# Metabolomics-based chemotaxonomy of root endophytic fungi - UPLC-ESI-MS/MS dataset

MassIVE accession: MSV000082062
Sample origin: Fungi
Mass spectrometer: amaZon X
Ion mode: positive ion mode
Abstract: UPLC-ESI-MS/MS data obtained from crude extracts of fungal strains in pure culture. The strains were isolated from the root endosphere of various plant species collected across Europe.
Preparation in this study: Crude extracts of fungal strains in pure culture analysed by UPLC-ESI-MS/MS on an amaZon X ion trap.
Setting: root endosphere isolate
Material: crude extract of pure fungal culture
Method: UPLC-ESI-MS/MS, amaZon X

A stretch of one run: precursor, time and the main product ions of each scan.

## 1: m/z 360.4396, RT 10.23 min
343.1419 : 18, 342.1829 : 100, 333.1685 : 9, 332.1957 : 35, 288.1555 : 3, 186.0918 : 8,
177.1475 : 9, 175.1640 : 25, 170.0835 : 6, 156.0196 : 4

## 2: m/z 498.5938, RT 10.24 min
482.2945 : 5, 481.3434 : 30, 480.3573 : 100, 479.3453 : 9, 478.3688 : 5, 467.2375 : 4,
458.1191 : 3, 457.1317 : 15, 416.1430 : 3, 236.1310 : 10

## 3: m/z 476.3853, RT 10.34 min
459.3096 : 33, 458.3038 : 100, 457.2269 : 96, 442.3021 : 39, 441.3383 : 37, 349.1966 : 35,
332.1920 : 21, 331.1982 : 41, 313.1418 : 21, 303.2016 : 78

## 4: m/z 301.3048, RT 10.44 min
283.2459 : 47, 282.1510 : 16, 281.1223 : 26, 265.3000 : 22, 245.0875 : 100, 242.9737 : 17,
228.1693 : 20, 217.1155 : 14, 212.9904 : 18, 202.9756 : 28

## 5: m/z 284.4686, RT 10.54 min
278.9908 : 44, 265.1259 : 67, 261.8547 : 42, 256.0218 : 40, 227.1666 : 51, 223.1821 : 48,
221.1845 : 38, 183.9652 : 100, 172.1945 : 69, 139.1593 : 44

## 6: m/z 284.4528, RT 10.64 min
280.3164 : 23, 272.8989 : 26, 265.2112 : 100, 247.1973 : 29, 229.1267 : 22, 224.9633 : 28,
211.1782 : 18, 201.9441 : 56, 184.0175 : 97, 163.1781 : 18

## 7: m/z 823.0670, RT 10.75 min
663.2250 : 14, 662.2715 : 43, 661.2485 : 100, 645.2434 : 43, 562.1884 : 14, 561.1815 : 33,
545.1841 : 19, 400.1519 : 40, 385.2113 : 17, 384.1688 : 81

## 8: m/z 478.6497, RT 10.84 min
460.2153 : 49, 356.1310 : 39, 354.1141 : 68, 336.0848 : 39, 312.0624 : 31, 270.0213 : 23,
260.0094 : 22, 248.0074 : 30, 218.0005 : 42, 192.0178 : 100

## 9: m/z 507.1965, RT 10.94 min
487.1924 : 9, 429.2970 : 70, 421.2615 : 30, 382.0728 : 16, 381.1671 : 86, 350.1694 : 17,
349.1038 : 100, 299.1173 : 53, 243.0083 : 14, 171.0217 : 10

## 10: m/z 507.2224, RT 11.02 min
429.2899 : 100, 421.2135 : 46, 387.0645 : 27, 382.0771 : 18, 381.1381 : 81, 351.0717 : 17,
350.1237 : 24, 349.1308 : 96, 299.1448 : 56, 243.1121 : 21

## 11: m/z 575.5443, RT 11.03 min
496.3026 : 5, 495.3188 : 20, 487.1995 : 2, 471.3461 : 3, 457.3120 : 3, 456.3361 : 23,
455.3340 : 100, 239.0515 : 2

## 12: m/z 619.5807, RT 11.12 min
540.3445 : 3, 539.3248 : 10, 501.3144 : 6, 500.3550 : 21, 499.3308 : 100, 239.0557 : 2

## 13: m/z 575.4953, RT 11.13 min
557.2916 : 6, 496.2673 : 11, 495.3374 : 48, 457.3007 : 5, 456.3479 : 27, 455.3076 : 100,
411.3543 : 3, 407.1655 : 5, 265.2009 : 5, 239.0662 : 5

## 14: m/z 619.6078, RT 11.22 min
600.2302 : 3, 575.1410 : 3, 562.3168 : 4, 561.3714 : 17, 540.3530 : 4, 539.3291 : 14,
515.2439 : 4, 501.4286 : 4, 500.2836 : 29, 499.3153 : 100

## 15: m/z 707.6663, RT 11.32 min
690.2508 : 3, 689.1376 : 2, 589.2971 : 5, 588.4047 : 31, 587.3878 : 100, 543.4098 : 2,
294.1219 : 4

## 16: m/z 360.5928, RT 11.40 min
343.0752 : 4, 342.1916 : 24, 341.3000 : 5, 333.1781 : 4, 332.2092 : 9, 315.1630 : 2,
269.2502 : 16, 268.2729 : 100, 177.2103 : 3, 175.1129 : 3

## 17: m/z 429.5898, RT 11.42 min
413.2791 : 7, 412.1772 : 6, 411.2936 : 18, 410.2659 : 14, 382.2326 : 4, 329.1796 : 4,
312.2943 : 15, 311.3098 : 100, 309.1767 : 6, 304.2006 : 5

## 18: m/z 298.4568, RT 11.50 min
281.1276 : 36, 280.9012 : 32, 280.2131 : 27, 279.9739 : 24, 279.7001 : 35, 279.1117 : 100,
276.7998 : 34, 259.8566 : 47, 199.0250 : 29, 183.0843 : 22

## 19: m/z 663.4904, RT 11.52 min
608.2799 : 7, 551.1952 : 7, 550.2893 : 13, 549.3032 : 41, 545.2950 : 7, 544.3411 : 28,
543.3370 : 100, 481.2221 : 48, 449.2472 : 19, 336.1580 : 30

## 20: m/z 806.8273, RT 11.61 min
647.2361 : 6, 646.2167 : 31, 645.2656 : 100, 546.2263 : 12, 545.2330 : 38, 402.1814 : 5,
385.1723 : 20, 384.1691 : 80, 284.1713 : 5, 266.1133 : 9

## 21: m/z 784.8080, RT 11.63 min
623.2291 : 11, 541.1410 : 16, 524.2564 : 8, 523.2542 : 23, 362.1986 : 16, 263.1367 : 11,
262.1135 : 100, 245.1361 : 8, 244.1455 : 46, 234.1537 : 12

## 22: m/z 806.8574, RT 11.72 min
647.2204 : 7, 646.2534 : 43, 645.2420 : 100, 546.1542 : 11, 545.1647 : 30, 402.2369 : 6,
385.1222 : 21, 384.1637 : 93, 284.1050 : 6, 266.0941 : 11

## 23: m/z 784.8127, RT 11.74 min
756.4254 : 5, 623.2054 : 5, 541.1136 : 9, 524.3297 : 5, 523.1671 : 20, 362.1858 : 11,
263.0411 : 6, 262.0670 : 100, 244.0890 : 33, 234.1137 : 7

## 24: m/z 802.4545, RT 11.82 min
786.3248 : 9, 785.3069 : 48, 784.3795 : 100

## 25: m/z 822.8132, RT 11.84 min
663.2473 : 9, 662.2232 : 33, 661.2430 : 100, 563.2607 : 5, 562.1838 : 15, 561.1844 : 51,
402.0854 : 3, 401.1310 : 13, 400.1210 : 44

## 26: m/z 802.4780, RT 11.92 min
786.3231 : 8, 785.2925 : 55, 784.3776 : 100

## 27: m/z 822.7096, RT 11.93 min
793.3377 : 12, 792.3097 : 26, 746.3384 : 13, 663.2305 : 7, 662.2449 : 23, 661.2391 : 100,
562.1661 : 12, 561.1992 : 68, 477.1375 : 7, 400.1123 : 46

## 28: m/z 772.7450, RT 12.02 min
646.2242 : 13, 645.2731 : 44, 612.2781 : 27, 611.2589 : 100, 545.1681 : 15, 512.2599 : 10,
511.2344 : 31, 385.1162 : 17, 384.1582 : 83, 350.1935 : 45

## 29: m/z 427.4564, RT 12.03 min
410.2484 : 27, 409.2740 : 100, 391.3037 : 29, 382.3239 : 11, 381.3175 : 24, 311.2575 : 11,
285.1538 : 27, 283.1945 : 14, 267.1485 : 10, 257.1047 : 10

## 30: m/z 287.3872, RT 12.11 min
270.1833 : 20, 269.1713 : 100, 231.1388 : 16, 213.1401 : 18, 203.1030 : 28, 189.1029 : 14,
175.1207 : 61, 161.1240 : 24, 135.1579 : 13, 123.1339 : 15

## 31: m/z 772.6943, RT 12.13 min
693.3967 : 40, 645.2079 : 30, 612.3137 : 24, 611.2567 : 100, 545.1746 : 16, 511.2419 : 34,
421.2632 : 17, 385.1488 : 21, 384.1652 : 60, 350.1763 : 22

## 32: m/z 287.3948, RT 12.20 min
270.2032 : 18, 269.2083 : 100, 231.1821 : 13, 213.1683 : 11, 203.1108 : 21, 189.1106 : 16,
175.1407 : 53, 173.1488 : 11, 161.1093 : 23, 123.1499 : 19

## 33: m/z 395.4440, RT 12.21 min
378.2637 : 36, 377.2852 : 84, 325.2517 : 26, 312.1978 : 16, 311.2155 : 100, 307.1873 : 18,
293.2635 : 42, 271.1862 : 13, 269.1672 : 32, 251.1861 : 19

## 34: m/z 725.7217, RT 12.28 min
707.3820 : 14, 695.2637 : 6, 689.4878 : 8, 454.2880 : 16, 453.2794 : 69, 436.2634 : 20,
435.3041 : 100, 423.2457 : 11, 417.3167 : 13, 405.3075 : 15

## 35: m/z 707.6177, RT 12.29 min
690.3770 : 37, 689.4776 : 56, 671.4510 : 10, 453.2318 : 14, 436.3551 : 19, 435.2652 : 100,
418.3223 : 12, 417.2927 : 61, 405.3392 : 12, 399.3198 : 17

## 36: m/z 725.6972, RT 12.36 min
708.1824 : 11, 707.5314 : 17, 707.1428 : 8, 454.2956 : 20, 453.3227 : 61, 436.2906 : 40,
435.2753 : 100, 423.2549 : 10, 417.3162 : 13, 405.2925 : 8

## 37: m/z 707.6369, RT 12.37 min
690.4493 : 26, 689.4577 : 53, 453.3289 : 13, 436.2962 : 20, 435.2849 : 100, 434.8219 : 10,
418.2833 : 10, 417.3095 : 49, 405.2747 : 10, 399.2888 : 19

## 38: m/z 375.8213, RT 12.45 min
291.1578 : 8, 251.1945 : 17, 250.1272 : 40, 249.1342 : 100, 235.2126 : 6, 225.1541 : 23,
223.1373 : 12, 209.1863 : 7, 197.1557 : 6, 157.1588 : 8

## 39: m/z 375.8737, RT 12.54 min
305.2048 : 11, 251.1431 : 67, 250.1292 : 62, 249.1889 : 100, 235.0768 : 18, 225.1689 : 17,
223.0794 : 14, 209.0814 : 16, 159.1343 : 11, 157.0334 : 17

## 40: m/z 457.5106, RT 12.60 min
441.3092 : 100, 439.2986 : 9, 438.3659 : 14, 437.4169 : 7, 431.2777 : 18, 394.2827 : 7,
393.2805 : 8, 376.2152 : 5, 315.1340 : 5, 259.1518 : 5

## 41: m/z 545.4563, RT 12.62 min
529.3281 : 76, 528.2933 : 68, 527.2009 : 72, 526.3419 : 36, 487.2835 : 100, 465.2724 : 29,
385.3327 : 31, 368.8021 : 36, 349.1330 : 40, 289.1041 : 32

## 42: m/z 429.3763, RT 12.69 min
412.2832 : 23, 411.2925 : 100, 393.2792 : 20, 383.3222 : 35, 365.3105 : 11, 305.1808 : 11,
303.1671 : 10, 287.1610 : 46, 285.1516 : 15, 241.1978 : 20

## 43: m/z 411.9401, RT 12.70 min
395.2674 : 7, 394.2749 : 23, 393.2754 : 100, 375.2907 : 7, 365.3339 : 19, 287.1274 : 11,
285.1895 : 18, 269.1760 : 12, 267.1003 : 8, 191.1226 : 10

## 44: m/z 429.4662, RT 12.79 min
412.2970 : 23, 411.2681 : 100, 410.2819 : 29, 393.3046 : 21, 383.3025 : 40, 305.1855 : 10,
303.2049 : 10, 287.1683 : 29, 285.1617 : 17, 241.2065 : 9

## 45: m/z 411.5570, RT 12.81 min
394.2728 : 23, 393.3092 : 100, 392.2568 : 18, 365.2605 : 18, 287.1425 : 13, 285.2235 : 11,
283.0964 : 14, 269.1175 : 13, 267.1596 : 16, 213.0771 : 11

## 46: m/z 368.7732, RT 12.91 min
350.2832 : 40, 346.0800 : 34, 336.1751 : 33, 331.2623 : 36, 326.1782 : 30, 324.3721 : 100,
309.0450 : 40, 302.0222 : 41, 296.2316 : 46, 243.0929 : 29

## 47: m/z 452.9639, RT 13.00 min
433.0289 : 22, 432.4953 : 19, 431.9572 : 27, 413.2107 : 83, 411.1938 : 96, 410.2600 : 27,
325.1328 : 48, 313.3478 : 18, 309.1869 : 100, 295.1985 : 26

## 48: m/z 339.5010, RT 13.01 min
322.2846 : 22, 321.2876 : 100, 304.3424 : 11, 303.3051 : 35, 255.1756 : 7, 241.2118 : 8,
227.1873 : 7, 213.2064 : 7, 199.1791 : 8, 185.1359 : 6

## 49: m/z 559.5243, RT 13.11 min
480.3501 : 5, 479.3222 : 27, 455.3478 : 5, 441.3801 : 4, 440.3644 : 23, 439.3456 : 100,
265.0680 : 2, 239.0570 : 3

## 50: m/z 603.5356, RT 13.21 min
524.2946 : 4, 523.3500 : 22, 515.3289 : 2, 499.2962 : 3, 485.3213 : 3, 484.3293 : 30,
483.3408 : 100

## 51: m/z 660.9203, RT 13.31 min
593.4176 : 4, 581.2543 : 5, 580.2651 : 3, 579.3083 : 11, 543.4293 : 4, 527.3204 : 3,
382.2986 : 4, 381.3238 : 29, 380.3215 : 100, 336.1675 : 3

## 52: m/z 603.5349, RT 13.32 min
524.2986 : 5, 523.3597 : 27, 499.4223 : 4, 485.3511 : 5, 484.2996 : 25, 483.3418 : 100,
439.3542 : 3

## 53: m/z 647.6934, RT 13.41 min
629.2680 : 2, 591.2987 : 2, 567.3434 : 11, 529.4159 : 5, 528.3425 : 29, 527.3767 : 100,
441.3138 : 7, 385.2477 : 4, 347.2415 : 2, 239.0566 : 3

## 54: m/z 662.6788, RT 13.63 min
551.2526 : 6, 549.3069 : 4, 544.4117 : 2, 543.2998 : 9, 490.3790 : 2, 405.1512 : 4,
382.3192 : 6, 381.3192 : 38, 380.3199 : 100, 378.2866 : 5

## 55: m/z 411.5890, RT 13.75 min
395.3241 : 43, 393.2924 : 100, 353.3339 : 26, 339.2532 : 28, 285.1266 : 37, 283.1789 : 25,
269.1177 : 38, 267.1622 : 33, 241.1369 : 25, 175.1010 : 31

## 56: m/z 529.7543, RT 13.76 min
516.6157 : 62, 512.2849 : 100, 508.1781 : 85, 500.2721 : 79, 487.1042 : 94, 486.3310 : 66,
485.2163 : 99, 473.3568 : 71, 462.0543 : 82, 360.8969 : 60

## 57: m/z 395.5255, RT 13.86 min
378.3217 : 30, 377.2986 : 96, 325.2325 : 13, 312.2067 : 23, 311.2132 : 100, 307.2256 : 19,
294.2233 : 11, 293.2242 : 38, 269.2016 : 43, 251.1398 : 28

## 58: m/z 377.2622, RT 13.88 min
307.1805 : 23, 293.2075 : 72, 253.1268 : 40, 252.0961 : 24, 251.1279 : 86, 249.1326 : 49,
197.1152 : 46, 171.1044 : 100, 159.1329 : 74, 157.1268 : 73

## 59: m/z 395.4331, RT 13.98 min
378.3169 : 27, 377.3246 : 100, 325.1957 : 19, 312.2206 : 15, 311.2017 : 83, 307.2367 : 20,
293.2020 : 26, 269.1653 : 34, 253.1420 : 15, 251.1767 : 31

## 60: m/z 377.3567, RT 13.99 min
307.2194 : 37, 293.1968 : 100, 279.2141 : 25, 253.2075 : 27, 251.1416 : 52, 250.0975 : 37,
249.1875 : 44, 171.1192 : 40, 159.0916 : 68, 157.1250 : 35

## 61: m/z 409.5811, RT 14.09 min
391.2326 : 54, 376.2729 : 22, 363.3004 : 22, 339.1859 : 24, 311.1908 : 21, 286.1122 : 23,
285.1632 : 100, 283.1805 : 59, 257.2136 : 20, 175.1266 : 18

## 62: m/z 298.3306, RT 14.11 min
223.1477 : 9, 209.1175 : 9, 195.1274 : 13, 184.0512 : 9, 183.0901 : 30, 169.1129 : 35,
158.1110 : 11, 157.1000 : 100, 143.0817 : 12, 133.1199 : 8

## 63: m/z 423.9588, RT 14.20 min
407.1631 : 38, 406.3029 : 34, 405.3145 : 100, 401.9604 : 41, 401.2375 : 31, 400.2397 : 38,
382.1436 : 61, 311.2539 : 100, 309.2342 : 51, 297.2070 : 82

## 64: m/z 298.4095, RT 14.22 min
281.0170 : 36, 280.0984 : 31, 279.2148 : 36, 268.3347 : 38, 228.8346 : 34, 225.1472 : 76,
209.1158 : 54, 196.1238 : 27, 167.9591 : 50, 157.1135 : 100

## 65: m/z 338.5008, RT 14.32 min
322.2871 : 25, 321.3120 : 100, 304.2811 : 24, 303.3043 : 97, 219.1784 : 7, 191.1581 : 9,
163.1247 : 10, 149.1718 : 13, 135.1165 : 8, 121.1516 : 8

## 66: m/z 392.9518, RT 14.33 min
375.2791 : 10, 281.1172 : 9, 279.0920 : 38, 278.7563 : 13, 269.1592 : 13, 268.1483 : 40,
251.0863 : 9, 167.0153 : 30, 149.9768 : 14, 148.9769 : 100

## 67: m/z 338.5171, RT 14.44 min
322.2836 : 11, 321.3082 : 100, 304.3517 : 7, 303.2757 : 88, 282.2461 : 6, 247.2592 : 8,
240.1513 : 7, 177.1645 : 11, 149.1572 : 14, 123.1559 : 8

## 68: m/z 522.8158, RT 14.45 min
505.3527 : 10, 479.2600 : 5, 477.3302 : 6, 422.3896 : 7, 395.4133 : 5, 299.3187 : 26,
296.2526 : 8, 283.0986 : 5, 271.2803 : 15, 270.3222 : 100

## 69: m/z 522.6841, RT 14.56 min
505.2067 : 20, 465.3826 : 27, 404.2143 : 11, 299.3101 : 22, 298.3516 : 100, 296.3197 : 11,
283.1158 : 11, 271.3013 : 12, 270.2946 : 95, 262.0883 : 14

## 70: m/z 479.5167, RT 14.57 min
463.3417 : 15, 461.1844 : 23, 460.4063 : 11, 460.2413 : 14, 435.2258 : 16, 354.0881 : 13,
349.1865 : 13, 340.0710 : 15, 323.1446 : 11, 197.1033 : 100

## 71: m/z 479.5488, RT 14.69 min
463.3314 : 12, 462.2056 : 13, 461.3090 : 27, 460.3118 : 19, 458.7831 : 19, 421.4733 : 13,
260.1782 : 11, 239.1109 : 20, 197.1058 : 100, 184.1156 : 11

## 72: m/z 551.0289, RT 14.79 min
535.3840 : 100, 533.2791 : 4, 505.3114 : 4, 465.1698 : 5, 425.1711 : 4, 393.0693 : 4,
299.3503 : 29, 298.3373 : 89, 296.3464 : 8, 283.0483 : 9

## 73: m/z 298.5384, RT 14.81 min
280.1425 : 79, 278.0844 : 100, 270.2456 : 58, 268.1976 : 100, 261.0220 : 40, 254.0530 : 57,
252.0224 : 36, 250.9962 : 65, 238.1156 : 92, 137.1154 : 36

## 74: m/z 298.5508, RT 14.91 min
279.1403 : 100, 254.8030 : 60, 254.1954 : 48, 253.0843 : 87, 212.0528 : 39, 187.0217 : 65,
183.1501 : 61, 139.1152 : 42, 136.8973 : 90, 100.0840 : 57

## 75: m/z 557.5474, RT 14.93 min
555.2059 : 100, 553.3162 : 10, 541.4398 : 8, 539.3474 : 36, 538.5139 : 10, 537.4922 : 9,
521.3763 : 10, 511.3216 : 6, 497.2418 : 10, 371.2033 : 29

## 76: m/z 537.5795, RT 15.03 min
520.4308 : 12, 519.1073 : 10, 518.4102 : 11, 497.1955 : 31, 491.3272 : 26, 256.1347 : 10,
255.1304 : 100, 254.2228 : 7, 213.1283 : 10, 197.1057 : 14

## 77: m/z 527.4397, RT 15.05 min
525.3804 : 44, 510.4458 : 26, 509.3198 : 53, 491.2874 : 22, 483.3008 : 13, 327.1639 : 61,
283.2111 : 13, 255.9966 : 12, 255.1147 : 100, 197.0897 : 15

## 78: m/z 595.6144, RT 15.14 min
577.4307 : 3, 430.1153 : 2, 314.1721 : 9, 313.1598 : 100, 271.0905 : 13, 256.1478 : 4,
255.1077 : 33, 213.1085 : 4

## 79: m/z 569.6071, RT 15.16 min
553.3942 : 16, 551.2417 : 11, 550.4192 : 14, 535.3333 : 18, 371.1748 : 35, 314.1004 : 27,
313.1397 : 100, 271.1169 : 24, 255.0948 : 43, 213.0837 : 12

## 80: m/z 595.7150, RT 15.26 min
578.3802 : 2, 509.2694 : 5, 506.3185 : 3, 469.1923 : 2, 314.1443 : 19, 313.1606 : 100,
271.2798 : 2, 271.1052 : 10, 256.1377 : 3, 255.1544 : 24

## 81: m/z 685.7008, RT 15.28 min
683.4399 : 79, 681.8143 : 37, 680.7570 : 30, 680.4809 : 34, 670.4470 : 29, 665.8068 : 25,
640.2834 : 100, 589.2754 : 30, 515.3515 : 25, 343.2718 : 29

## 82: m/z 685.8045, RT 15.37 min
683.4593 : 100, 668.5953 : 89, 640.3862 : 70, 615.3667 : 48, 612.3034 : 43, 599.2598 : 51,
527.3032 : 97, 493.0531 : 57, 429.2733 : 58, 331.0843 : 39

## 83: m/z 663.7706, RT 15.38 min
608.3032 : 26, 607.9158 : 3, 607.3006 : 100, 553.2719 : 7, 552.2804 : 34, 551.2936 : 99,
549.2917 : 2, 497.2634 : 5, 496.2808 : 19, 495.2737 : 27

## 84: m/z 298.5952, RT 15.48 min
279.9282 : 86, 279.0217 : 100, 251.1398 : 44, 246.9909 : 46, 237.2094 : 92, 229.8967 : 66,
212.8334 : 45, 152.9906 : 98, 120.9908 : 61, 106.0838 : 44

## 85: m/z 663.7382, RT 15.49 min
608.2711 : 23, 607.8663 : 3, 607.2997 : 100, 553.2937 : 5, 552.2866 : 41, 551.3038 : 86,
549.3268 : 7, 496.2525 : 18, 495.2386 : 27, 336.1525 : 4

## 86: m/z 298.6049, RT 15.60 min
280.0532 : 85, 279.2716 : 92, 268.2877 : 100, 265.1782 : 70, 240.1654 : 65, 223.1468 : 57,
220.7719 : 87, 183.0531 : 93, 163.0281 : 72, 123.1141 : 54

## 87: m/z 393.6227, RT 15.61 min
377.1830 : 12, 375.2343 : 22, 335.2410 : 26, 309.2163 : 14, 269.1623 : 45, 268.1776 : 100,
267.1342 : 27, 265.1835 : 11, 251.1642 : 20, 211.1272 : 11

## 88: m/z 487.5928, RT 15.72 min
471.3674 : 38, 469.3549 : 24, 445.2698 : 92, 441.1837 : 47, 430.3233 : 22, 429.2484 : 36,
367.3110 : 22, 315.2603 : 21, 306.1179 : 32, 305.1194 : 100

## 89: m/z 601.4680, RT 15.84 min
599.3256 : 79, 583.4039 : 7, 582.1943 : 9, 545.4216 : 8, 483.3119 : 7, 459.4153 : 15,
350.1338 : 19, 349.1716 : 100, 293.1623 : 5, 283.3007 : 4

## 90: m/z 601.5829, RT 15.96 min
583.2800 : 15, 561.3882 : 12, 545.5067 : 9, 483.4371 : 21, 459.2140 : 16, 415.1920 : 17,
353.0844 : 10, 350.1487 : 18, 349.2093 : 100, 306.1591 : 12

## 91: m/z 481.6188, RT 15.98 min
465.3580 : 21, 459.5304 : 4, 459.2095 : 5, 453.3207 : 5, 356.2010 : 27, 355.1834 : 100,
326.1839 : 5, 325.1583 : 17, 283.1427 : 16, 239.1301 : 7

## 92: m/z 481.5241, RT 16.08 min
465.2495 : 60, 463.4230 : 16, 458.8095 : 10, 453.2412 : 12, 435.1443 : 24, 356.1514 : 18,
355.2181 : 100, 325.1650 : 12, 283.1620 : 73, 239.1118 : 24

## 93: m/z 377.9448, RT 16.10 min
307.2897 : 28, 293.1509 : 100, 253.1461 : 35, 251.1825 : 72, 199.0848 : 34, 197.0869 : 34,
195.0255 : 40, 171.1516 : 42, 159.0902 : 39, 157.0988 : 24

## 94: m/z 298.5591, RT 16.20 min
282.1756 : 39, 279.0857 : 60, 270.2671 : 68, 268.2870 : 100, 253.0569 : 17, 237.2094 : 18,
233.8437 : 11, 185.1158 : 25, 168.1471 : 24, 100.1369 : 72

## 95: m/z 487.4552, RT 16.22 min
485.2504 : 38, 471.2909 : 35, 467.4120 : 18, 446.2780 : 49, 445.2250 : 92, 441.2303 : 34,
429.2962 : 37, 315.1718 : 30, 305.1385 : 100, 189.1537 : 24

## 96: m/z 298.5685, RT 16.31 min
282.2115 : 47, 280.0622 : 100, 257.1157 : 39, 251.1465 : 43, 230.0839 : 35, 198.9356 : 58,
189.1469 : 41, 186.9974 : 84, 158.1148 : 35, 123.1464 : 34

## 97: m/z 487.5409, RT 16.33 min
485.2629 : 26, 471.2856 : 41, 469.3346 : 18, 446.2472 : 22, 445.2219 : 100, 442.2859 : 17,
441.2380 : 46, 429.2976 : 23, 315.0873 : 19, 305.1266 : 66

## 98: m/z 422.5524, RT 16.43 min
377.0876 : 12, 350.2551 : 9, 337.2594 : 37, 336.2560 : 100, 322.2467 : 15, 296.2303 : 15,
196.0655 : 7, 195.1002 : 13, 148.1399 : 13, 134.1223 : 44

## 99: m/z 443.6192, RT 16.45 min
427.2645 : 43, 426.2545 : 26, 425.2485 : 77, 424.3068 : 21, 403.3264 : 22, 385.2285 : 68,
368.2776 : 24, 343.1441 : 26, 261.0787 : 100, 185.0947 : 20

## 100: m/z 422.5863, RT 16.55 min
377.1977 : 9, 351.2540 : 7, 350.2506 : 10, 338.2488 : 6, 337.2305 : 48, 336.2404 : 100,
322.2586 : 11, 296.1804 : 17, 148.0797 : 16, 134.1351 : 61
